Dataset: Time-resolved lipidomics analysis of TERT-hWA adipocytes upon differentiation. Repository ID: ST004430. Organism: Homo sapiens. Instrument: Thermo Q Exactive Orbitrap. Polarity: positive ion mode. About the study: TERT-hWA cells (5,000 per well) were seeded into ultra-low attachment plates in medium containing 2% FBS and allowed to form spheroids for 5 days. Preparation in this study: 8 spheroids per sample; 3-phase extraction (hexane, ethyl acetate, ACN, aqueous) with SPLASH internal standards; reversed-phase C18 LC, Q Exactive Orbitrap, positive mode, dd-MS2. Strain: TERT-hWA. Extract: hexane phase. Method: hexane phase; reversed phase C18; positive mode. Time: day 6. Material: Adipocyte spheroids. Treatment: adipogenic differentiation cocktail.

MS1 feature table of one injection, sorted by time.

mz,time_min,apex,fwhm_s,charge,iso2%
378.3360,3.49,2.6e4,48,-,-
550.8442,3.49,2.2e4,83,-,-
392.2660,3.49,2.0e4,27,-,-
448.3643,3.53,1.2e5,11,-,-
378.3221,3.53,9.4e4,16,-,-
327.3819,3.53,3.6e4,91,-,-
286.9076,3.53,3.5e4,129,-,-
406.3526,3.53,2.9e4,29,-,-
388.2545,3.53,2.3e4,37,-,-
496.8272,3.53,2.2e4,75,-,-
374.2543,3.53,2.2e4,24,-,-
492.3332,3.58,1.4e5,11,-,-
429.2624,3.58,1.3e5,46,1,-
446.3486,3.58,9.7e4,11,-,-
446.8881,3.58,2.5e4,35,-,-
352.2335,3.58,2.4e4,115,-,-
401.4109,3.58,2.4e4,43,-,-
442.8281,3.58,2.4e4,48,-,-
474.7723,3.62,2.9e4,131,-,-
269.1365,3.62,2.8e4,86,-,-
269.1750,3.62,2.6e4,75,-,-
376.2337,3.62,2.5e4,83,-,-
554.7858,3.62,2.5e4,86,-,-
385.8738,3.62,1.7e4,19,-,-
337.2354,3.67,2.5e5,11,-,-
333.3003,3.67,1.5e5,22,1,-
355.2815,3.67,3.0e4,27,-,-
272.1497,3.67,2.5e4,99,-,-
271.1156,3.67,2.5e4,40,-,-
469.3623,3.67,2.3e4,11,-,-
544.7569,3.67,2.2e4,78,-,-
308.2073,3.67,2.1e4,53,-,-
375.1959,3.71,1.4e5,11,-,-
456.2305,3.71,1.1e5,134,1,-
380.2798,3.71,9.7e4,48,-,-
456.3691,3.71,9.4e4,11,-,-
335.2217,3.71,7.4e4,46,-,-
368.2802,3.71,6.0e4,16,-,-
396.3116,3.71,4.6e4,13,-,-
402.3010,3.71,3.1e4,11,-,-
579.4272,3.71,2.7e4,29,-,-
283.1757,3.71,2.5e4,22,-,-
674.7752,3.71,2.3e4,19,-,-
267.1208,3.71,2.2e4,70,-,-
395.3565,3.76,1.1e5,133,-,-
491.3749,3.76,2.8e4,43,-,-
422.3848,3.80,9.3e4,155,1,-
334.2953,3.80,4.7e4,88,-,-
362.3270,3.80,3.8e4,11,-,-
303.2721,3.80,2.8e4,11,-,-
377.2691,3.80,2.7e4,16,-,-
640.8347,3.80,2.5e4,45,-,-
378.9008,3.80,2.4e4,64,-,-
407.3337,3.80,2.3e4,27,-,-
400.2336,3.80,2.1e4,27,-,-
336.2384,3.80,1.9e4,16,-,-
271.0331,3.85,4.7e4,129,-,-
626.8454,3.85,2.3e4,40,-,-
682.3643,3.89,8.1e4,102,1,-
716.5526,3.89,5.9e4,19,-,-
374.3270,3.89,4.1e4,19,-,-
422.3271,3.89,3.7e4,24,-,-
328.3577,3.93,1.8e5,192,1,-
672.5268,3.93,1.2e5,19,-,-
412.3429,3.93,8.6e4,19,-,-
372.8823,3.93,8.1e4,289,-,-
654.3331,3.93,7.5e4,83,-,-
292.8637,3.93,6.7e4,485,-,-
536.1665,3.93,4.3e4,152,-,-
276.1810,3.93,2.2e4,35,-,-
450.2826,3.98,2.2e5,11,-,-
384.3114,3.98,2.2e5,11,-,-
474.3431,3.98,2.2e5,11,-,-
475.3757,3.98,1.5e5,11,-,-
658.5113,3.98,1.4e5,64,-,-
416.8130,3.98,1.1e5,388,-,-
452.3377,3.98,1.1e5,182,1,-
424.8977,3.98,1.0e5,38,-,-
356.9099,3.98,8.1e4,235,-,-
428.8392,3.98,8.0e4,27,-,-
307.8570,3.98,6.8e4,67,-,-
293.1733,3.98,4.9e4,16,-,-
467.2163,4.02,2.4e5,11,-,-
628.5008,4.02,2.0e5,13,1,-
290.8669,4.02,1.8e5,546,-,-
270.2795,4.02,1.7e5,21,-,-
304.8947,4.02,1.4e5,222,-,-
313.2740,4.02,1.1e5,56,-,-
415.1867,4.02,7.4e4,337,-,-
411.1727,4.02,7.2e4,59,-,-
362.8535,4.02,6.5e4,246,-,-
378.8391,4.02,5.1e4,43,-,-
389.2687,4.02,4.6e4,27,-,-
303.2321,4.02,4.5e4,46,-,-
378.3583,4.07,2.1e5,152,-,-
256.2638,4.07,1.4e5,56,-,-
332.8402,4.07,4.7e4,482,-,-
374.8396,4.07,4.5e4,222,-,-
275.2374,4.07,4.3e4,75,-,-
304.1757,4.07,4.0e4,83,-,-
498.8279,4.07,3.8e4,211,-,-
364.1757,4.07,3.5e4,83,-,-
357.2041,4.07,3.4e4,37,-,-
357.2429,4.11,2.2e5,16,-,-
369.3845,4.11,7.7e4,22,-,-
375.0667,4.11,4.3e4,168,-,-
566.8148,4.11,4.1e4,43,-,-
323.1466,4.11,2.9e4,24,-,-
440.8699,4.16,8.1e4,292,-,-
298.3472,4.16,5.4e4,134,-,-
482.8562,4.16,3.7e4,195,-,-
432.7989,4.16,3.3e4,43,-,-
766.7783,4.16,2.8e4,19,-,-
420.3329,4.16,2.8e4,24,-,-
667.4796,4.20,5.5e4,14,-,-
401.4107,4.20,4.1e4,35,-,-
349.2371,4.20,3.4e4,30,-,-
422.3477,4.20,3.4e4,16,-,-
316.2485,4.20,3.4e4,85,-,-
327.3817,4.20,3.2e4,53,-,-
310.2230,4.20,2.7e4,30,-,-
308.2072,4.20,2.4e4,24,-,-
327.2721,4.20,2.3e4,29,-,-
405.1832,4.25,2.1e5,11,-,-
468.3482,4.25,1.1e5,16,-,-
398.2698,4.25,9.0e4,11,-,-
454.3315,4.25,7.1e4,16,-,-
451.3248,4.25,2.8e4,16,-,-
269.1749,4.25,2.7e4,35,-,-
457.2776,4.25,2.2e4,16,-,-
623.4536,4.29,7.1e4,19,2,-
378.3346,4.29,2.7e4,38,-,-
276.1809,4.29,2.4e4,19,-,-
582.2081,4.34,2.6e5,19,1,33
601.4404,4.34,1.1e5,16,-,-
371.1016,4.34,7.2e4,22,-,-
377.3267,4.34,4.5e4,230,-,-
537.1498,4.34,3.6e4,11,-,-
579.4274,4.38,1.2e5,13,2,-
335.2559,4.38,9.4e4,16,-,-
414.8681,4.38,3.2e4,56,-,-
267.1589,4.38,2.7e4,43,-,-
401.3057,4.43,2.3e5,8,-,-
330.3006,4.43,1.7e5,16,-,-
356.3528,4.43,6.0e4,171,-,-
295.2633,4.43,6.0e4,16,-,-
340.7938,4.43,3.5e4,69,-,-
557.4146,4.47,1.3e5,16,2,-
486.3587,4.47,6.6e4,21,-,-
299.1471,4.47,2.4e4,19,-,-
535.4012,4.52,1.8e5,11,2,-
391.3419,4.52,7.5e4,16,-,-
308.2945,4.52,5.3e4,13,-,-
622.7737,4.52,2.3e4,27,-,-
459.2664,4.56,2.1e5,8,-,-
476.2933,4.56,1.8e5,8,-,-
400.2850,4.56,1.2e5,8,-,-
282.2795,4.56,7.9e4,16,-,-
359.8590,4.56,2.4e4,32,-,-
470.3639,4.61,1.9e5,11,1,-
513.3882,4.61,1.6e5,13,2,-
378.2127,4.61,2.7e4,16,-,-
688.7638,4.61,2.7e4,27,-,-
392.3739,4.65,2.1e5,19,1,-
491.3745,4.65,1.3e5,16,2,-
347.3160,4.65,1.2e5,13,-,-
385.2354,4.65,9.9e4,69,-,-
317.8858,4.65,2.7e4,43,-,-
272.9448,4.65,2.4e4,24,-,-
480.3897,4.69,2.8e4,32,-,-
278.2694,4.69,2.6e4,35,-,-
431.3849,4.74,2.2e5,13,-,-
469.3621,4.74,1.1e5,13,2,-
315.2321,4.74,4.8e4,13,-,-
348.3476,4.78,2.5e5,26,1,-
408.3107,4.78,2.3e5,50,1,-
384.3477,4.78,1.5e5,112,-,-
447.3486,4.78,1.2e5,13,-,-
325.2716,4.78,1.0e5,29,-,-
876.6625,4.78,6.0e4,11,-,-
321.3197,4.78,5.7e4,32,-,-
508.8576,4.78,5.3e4,182,-,-
272.2587,4.78,4.1e4,99,-,-
251.2007,4.78,3.1e4,117,-,-
474.3790,4.78,2.9e4,13,-,-
494.4074,4.78,2.7e4,11,-,-
323.1902,4.78,2.6e4,48,-,-
558.4171,4.83,1.5e5,19,-,-
415.2497,4.83,9.7e4,11,-,-
397.2985,4.83,7.2e4,11,-,-
390.2491,4.83,4.1e4,91,-,-
352.2404,4.87,2.6e5,11,-,-
390.1962,4.87,2.3e5,11,1,-
832.6369,4.87,6.5e4,13,-,-
764.5003,4.87,4.0e4,11,-,-
332.2433,4.87,2.9e4,75,-,-
252.1811,4.87,2.7e4,29,-,-
371.2584,4.91,1.3e5,11,-,-
788.6104,4.91,7.7e4,16,-,-
450.3797,4.91,4.3e4,83,-,-
